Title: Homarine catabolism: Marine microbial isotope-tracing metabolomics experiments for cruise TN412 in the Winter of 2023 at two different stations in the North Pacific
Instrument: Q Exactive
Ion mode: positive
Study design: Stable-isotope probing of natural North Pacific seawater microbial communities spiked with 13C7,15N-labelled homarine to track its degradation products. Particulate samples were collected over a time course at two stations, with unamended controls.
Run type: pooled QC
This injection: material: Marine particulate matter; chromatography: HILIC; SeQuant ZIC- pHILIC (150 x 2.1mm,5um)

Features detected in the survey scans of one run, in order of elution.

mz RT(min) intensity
259.148 5.56 3.6e4
96.081 5.58 8.6e4
163.075 5.59 3.9e4
362.092 5.59 3.5e4
96.056 5.59 3.5e4
169.980 5.59 3.3e4
105.043 5.59 3.3e4
61.040 5.61 2.8e5
391.284 5.63 1.2e5
257.267 5.63 5.5e4
135.102 5.63 4.7e4
96.081 5.64 8.5e4
527.879 5.64 4.9e4
279.159 5.64 3.7e4
210.058 5.64 3.0e4
359.888 5.66 8.6e4
212.074 5.66 8.1e4
465.878 5.66 3.1e4
319.895 5.67 2.7e5
425.859 5.67 5.6e4
403.877 5.67 5.0e4
381.895 5.67 4.9e4
474.201 5.67 3.8e4
113.109 5.69 2.2e5
114.066 5.69 1.6e5
297.913 5.69 8.5e4
178.123 5.69 6.1e4
97.089 5.69 5.0e4
112.201 5.69 3.5e4
108.081 5.69 2.9e4
226.053 5.70 3.1e4
137.082 5.72 1.2e5
151.097 5.72 8.6e4
123.067 5.72 4.9e4
241.003 5.72 4.6e4
147.959 5.73 2.4e5
473.198 5.73 1.4e5
316.188 5.73 1.2e5
112.051 5.73 5.6e4
110.060 5.73 5.6e4
